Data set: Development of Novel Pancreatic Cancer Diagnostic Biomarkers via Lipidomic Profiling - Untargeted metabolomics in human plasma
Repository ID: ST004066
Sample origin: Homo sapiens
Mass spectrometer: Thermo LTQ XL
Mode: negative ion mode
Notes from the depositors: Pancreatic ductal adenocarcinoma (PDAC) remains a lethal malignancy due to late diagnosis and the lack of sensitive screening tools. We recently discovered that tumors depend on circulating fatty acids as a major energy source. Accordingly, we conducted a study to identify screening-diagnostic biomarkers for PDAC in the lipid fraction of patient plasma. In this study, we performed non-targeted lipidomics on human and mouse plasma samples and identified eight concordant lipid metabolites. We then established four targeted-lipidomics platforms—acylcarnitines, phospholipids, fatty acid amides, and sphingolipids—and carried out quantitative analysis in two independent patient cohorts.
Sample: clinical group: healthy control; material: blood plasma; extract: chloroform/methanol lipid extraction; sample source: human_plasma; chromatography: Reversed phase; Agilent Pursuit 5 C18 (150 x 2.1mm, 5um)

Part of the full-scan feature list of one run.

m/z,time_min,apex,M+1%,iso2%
111.0,7.38,2.1e4,-,-
852.6,7.39,2.3e4,-,-
722.5,7.47,1.6e5,45,-
395.4,7.48,4.3e4,-,-
423.4,7.50,3.6e4,-,-
828.6,7.51,9.3e4,53,-
141.0,7.51,4.1e4,-,-
469.3,7.51,3.8e4,-,-
113.0,7.52,1.6e6,-,-
127.0,7.52,3.2e4,-,-
437.4,7.52,2.6e4,-,-
257.2,7.53,3.5e4,-,-
409.4,7.53,3.5e4,-,-
271.2,7.53,3.4e4,-,-
313.3,7.53,2.8e4,-,-
748.5,7.54,1.8e5,49,-
495.3,7.54,5.9e4,-,-
381.4,7.54,4.1e4,-,-
299.3,7.54,3.9e4,-,-
139.0,7.54,3.2e4,-,-
327.3,7.54,2.8e4,-,-
157.0,7.57,4.8e4,-,-
229.2,7.57,3.7e4,-,-
243.2,7.57,3.6e4,-,-
285.2,7.57,3.3e4,-,-
201.1,7.58,3.6e4,-,-
293.2,7.58,3.6e4,-,-
215.2,7.58,2.8e4,-,-
193.0,7.62,2.6e4,-,-
111.0,7.63,2.6e4,-,-
159.1,7.64,2.7e4,-,-
138.0,7.64,2.1e4,-,-
786.6,7.64,1.5e4,-,-
812.6,7.68,2.0e4,-,-
775.6,7.71,8.9e4,46,-
878.6,7.78,2.6e4,-,-
778.6,7.78,2.3e4,-,-
804.6,7.89,1.3e5,50,13
103.0,8.00,3.7e4,-,-
854.6,8.04,7.8e4,50,16
251.1,8.12,1.3e4,-,-
830.6,8.21,1.2e5,51,-
250.1,8.21,9.0e4,-,-
129.0,8.31,3.2e4,-,-
91.0,8.33,1.9e4,-,-
293.2,8.43,1.6e4,-,-
271.2,8.43,1.5e4,-,-
157.0,8.44,2.0e4,-,-
249.0,8.45,2.4e4,-,-
219.0,8.48,2.0e4,-,-
750.5,8.51,4.6e4,51,-
111.0,8.61,2.1e4,-,-
91.0,8.61,2.1e4,-,-
856.6,8.62,7.2e4,54,-
138.0,8.70,2.7e4,-,-
239.1,8.71,2.1e4,-,-
145.1,8.79,3.7e4,-,-
157.0,8.80,2.9e4,-,-
215.2,8.80,2.4e4,-,-
271.2,8.81,2.0e4,-,-
257.2,8.81,2.0e4,-,-
293.2,8.81,1.7e4,-,-
249.0,8.83,5.5e4,-,-
113.0,8.84,4.4e5,-,-
103.0,8.84,3.7e4,-,-
130.0,8.84,2.3e4,-,-
181.0,8.85,6.7e4,-,-
175.0,8.85,2.7e4,-,-
219.0,8.85,2.0e4,-,-
243.2,8.86,2.3e4,-,-
803.6,8.96,8.7e4,-,-
163.0,8.99,1.6e4,-,-
804.6,9.00,4.1e4,-,-
115.1,9.12,1.2e4,-,-
129.0,9.16,1.8e4,-,-
832.6,9.17,5.6e4,-,-
829.6,9.17,4.0e4,53,-
833.6,9.21,2.7e4,-,-
855.7,9.24,4.6e4,-,-
111.0,9.25,2.3e4,-,-
239.1,9.25,2.0e4,-,-
856.7,9.30,2.6e4,-,-
638.6,9.32,2.6e4,-,-
159.1,9.43,3.6e4,-,-
173.1,9.44,8.8e4,-,-
215.2,9.44,2.9e4,-,-
131.1,9.44,2.3e4,-,-
187.1,9.46,4.9e4,-,-
243.2,9.46,2.8e4,-,-
257.2,9.46,2.7e4,-,-
201.1,9.48,4.0e4,-,-
271.2,9.48,2.4e4,-,-
293.2,9.49,2.4e4,-,-
229.2,9.55,3.6e4,-,-
243.2,9.55,2.4e4,-,-
285.2,9.55,1.9e4,-,-
243.2,9.66,2.6e4,-,-
131.1,9.66,2.0e4,-,-
187.1,9.99,4.9e4,-,-
138.0,10.01,2.2e4,-,-
105.0,10.03,2.5e4,-,-
243.1,10.17,2.6e4,-,-
138.0,10.17,2.2e4,-,-
181.0,10.19,1.3e5,-,-
113.0,10.20,7.1e5,-,-
249.0,10.20,1.2e5,-,-
130.0,10.20,8.8e4,-,-
103.0,10.20,8.6e4,-,-
316.9,10.20,5.4e4,-,-
175.0,10.20,5.4e4,-,-
187.1,10.20,5.0e4,-,-
157.0,10.20,3.9e4,-,-
238.9,10.20,3.5e4,-,-
105.0,10.20,3.1e4,-,-
243.2,10.20,2.5e4,-,-
227.0,10.20,2.5e4,-,-
170.9,10.21,1.9e4,-,-
293.2,10.34,1.9e4,-,-
831.7,10.52,6.7e4,49,-
857.7,10.56,7.9e4,53,-
111.0,10.64,2.3e4,-,-
131.1,10.65,1.9e4,-,-
138.0,10.69,2.2e4,-,-
215.2,10.71,2.1e4,-,-
293.2,10.79,1.9e4,-,-
858.7,10.91,2.0e4,-,-
666.6,10.96,4.2e4,-,-
692.6,10.97,3.0e4,-,-
170.9,11.17,2.5e4,-,-
243.2,11.17,2.1e4,-,-
157.0,11.28,2.8e4,-,-
692.6,11.36,2.5e4,-,-
243.2,11.49,2.2e4,-,-
293.2,11.49,2.1e4,-,-
215.2,11.50,2.3e4,-,-
159.1,11.54,2.7e4,-,-
138.0,11.60,2.3e4,-,-
159.1,11.74,2.3e4,-,-
680.6,11.97,2.5e4,-,-
316.9,12.19,6.6e4,-,-
238.9,12.19,5.6e4,-,-
242.9,12.19,3.6e4,-,-
170.9,12.19,3.5e4,-,-
130.0,12.23,1.1e5,-,-
105.0,12.23,4.0e4,-,-
306.9,12.35,2.9e4,-,-
229.2,12.50,2.9e4,-,-
243.2,12.50,2.3e4,-,-
859.7,12.67,5.1e4,57,-
293.2,12.68,2.1e4,-,-
187.1,12.76,4.2e4,-,-
243.2,12.76,2.4e4,-,-
159.1,12.78,2.8e4,-,-
215.2,12.82,2.2e4,-,-
694.6,13.16,1.0e5,48,-
684.6,13.16,8.3e4,49,-
711.6,13.16,3.3e4,-,-
201.1,13.52,2.7e4,-,-
157.0,13.52,2.3e4,-,-
229.2,13.53,2.6e4,-,-
145.1,13.53,2.4e4,-,-
147.0,13.53,2.4e4,-,-
229.2,14.42,2.3e4,-,-
384.9,15.31,2.4e4,-,-
130.9,15.36,3.4e4,-,-
384.9,16.22,2.4e4,-,-
201.1,16.67,2.6e4,-,-
201.1,16.80,2.3e4,-,-
139.0,17.04,3.7e4,-,-
147.0,17.11,1.6e5,-,-
119.9,17.11,8.1e4,-,-
62.0,17.15,3.3e4,-,-
228.9,17.16,2.9e4,-,-
306.9,17.36,7.3e4,-,-
105.0,17.39,6.6e4,-,-
238.9,17.44,1.1e5,-,-
249.0,17.45,3.5e5,-,-
316.9,17.45,1.7e5,-,-
362.9,17.45,8.1e4,-,-
378.9,17.45,6.8e4,-,-
384.9,17.45,6.8e4,-,-
170.9,17.45,5.9e4,-,-
295.0,17.49,1.4e5,-,-
310.9,17.49,1.3e5,-,-
227.0,17.50,3.0e5,-,-
216.9,17.52,8.8e4,-,-
273.0,17.53,1.1e5,-,-
159.0,17.54,5.4e5,13,17
288.9,17.54,1.9e5,-,-
148.9,17.54,1.2e5,-,-
304.9,17.54,1.1e5,-,-
191.9,17.56,7.8e4,-,-
170.8,17.57,8.1e4,-,-
91.0,17.62,4.5e5,-,-
147.0,17.62,2.0e5,-,-
155.0,17.62,1.6e5,-,-
232.9,17.62,1.2e5,-,-
316.9,17.76,4.9e4,-,-
166.9,17.91,3.8e4,-,-
91.0,17.99,7.2e5,-,-
